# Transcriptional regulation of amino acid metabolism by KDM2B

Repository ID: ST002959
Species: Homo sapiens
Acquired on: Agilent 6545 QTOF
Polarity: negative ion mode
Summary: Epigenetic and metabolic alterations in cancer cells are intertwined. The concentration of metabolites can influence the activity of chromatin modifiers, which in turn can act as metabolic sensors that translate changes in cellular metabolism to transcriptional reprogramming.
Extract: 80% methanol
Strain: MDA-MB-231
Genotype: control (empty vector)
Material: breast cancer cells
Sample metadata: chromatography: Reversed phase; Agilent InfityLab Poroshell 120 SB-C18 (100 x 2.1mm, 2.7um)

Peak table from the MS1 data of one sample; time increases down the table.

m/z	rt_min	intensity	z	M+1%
105.018	0.78	1.6e6	-	-
148.948	0.98	1.3e6	1	13
174.955	0.99	3.6e6	-	-
170.832	0.99	4.7e5	1	7
158.977	1.00	2.0e7	1	12
272.959	1.00	7.7e6	1	28
288.936	1.00	2.1e6	1	13
130.982	1.00	2.1e6	1	11
386.939	1.00	2.0e6	1	39
188.988	1.00	1.3e6	1	11
402.916	1.00	9.7e5	1	27
262.930	1.00	6.6e5	1	25
218.999	1.00	5.8e5	1	13
142.982	1.00	5.4e5	-	-
340.946	1.01	1.2e6	1	27
226.965	1.02	6.2e6	1	11
476.922	1.02	1.1e6	-	-
544.909	1.02	9.0e5	-	-
242.943	1.02	7.7e5	-	-
256.976	1.02	4.9e5	-	-
362.941	1.04	6.1e6	1	15
294.953	1.04	4.4e6	1	14
430.928	1.04	2.6e6	1	20
498.916	1.04	2.2e6	1	21
142.995	1.04	1.9e6	-	-
173.005	1.04	6.6e5	-	-
612.896	1.04	6.0e5	-	-
378.917	1.04	5.7e5	-	-
310.931	1.04	4.7e5	-	-
514.891	1.04	4.5e5	-	-
680.883	1.04	4.4e5	-	-
566.902	1.05	1.9e6	1	21
634.890	1.05	1.5e6	1	25
702.879	1.05	1.1e6	1	29
770.867	1.05	8.0e5	1	31
278.971	1.05	7.6e5	-	-
346.958	1.05	7.0e5	-	-
414.946	1.05	6.2e5	-	-
838.852	1.05	4.9e5	1	35
210.983	1.05	4.5e5	-	-
582.880	1.05	4.2e5	1	23
650.867	1.05	4.0e5	1	29
384.935	1.06	1.3e7	1	7
452.923	1.06	1.2e7	1	8
520.911	1.06	9.4e6	1	10
588.896	1.06	8.2e6	1	12
656.886	1.06	6.4e6	1	12
724.871	1.06	5.3e6	1	13
792.861	1.06	3.4e6	1	14
860.845	1.06	2.0e6	1	15
690.879	1.06	1.6e6	1	12
758.865	1.06	1.4e6	1	12
622.890	1.06	1.3e6	-	-
604.871	1.06	1.2e6	-	-
928.835	1.06	1.2e6	-	-
826.855	1.06	8.6e5	-	-
732.858	1.06	6.8e5	-	-
713.877	1.06	6.7e5	-	-
698.866	1.06	6.2e5	-	-
766.853	1.06	6.1e5	-	-
894.839	1.06	5.9e5	-	-
996.821	1.06	5.7e5	-	-
550.921	1.06	5.1e5	-	-
679.881	1.06	5.0e5	-	-
482.932	1.06	4.9e5	-	-
664.871	1.06	4.9e5	-	-
834.839	1.06	4.7e5	-	-
657.385	1.06	4.5e5	-	-
815.856	1.06	4.5e5	1	43
691.379	1.06	4.3e5	2	44
618.909	1.06	4.2e5	-	-
1064.809	1.06	4.0e5	-	-
112.984	1.07	4.4e7	1	2
248.960	1.07	1.9e7	1	5
316.947	1.07	1.8e7	1	5
180.972	1.07	9.0e6	1	3
338.988	1.07	8.1e6	1	6
360.971	1.07	2.1e6	-	-
468.897	1.07	1.4e6	-	-
536.885	1.07	1.4e6	-	-
428.958	1.07	1.3e6	-	-
400.909	1.07	1.3e6	-	-
332.922	1.07	1.2e6	-	-
672.860	1.07	1.1e6	1	10
740.846	1.07	9.7e5	-	-
264.934	1.07	8.3e5	-	-
808.832	1.07	7.0e5	-	-
496.946	1.07	6.7e5	-	-
800.846	1.07	6.3e5	-	-
876.821	1.07	5.2e5	-	-
654.902	1.07	4.7e5	-	-
725.375	1.07	4.5e5	-	-
176.935	1.08	1.1e7	-	-
266.905	1.08	2.0e6	-	-
164.956	1.09	2.0e7	-	-
232.944	1.09	8.1e6	-	-
194.946	1.09	5.6e6	-	-
284.916	1.09	4.7e6	-	-
300.932	1.09	3.3e6	-	-
198.917	1.09	1.9e6	-	-
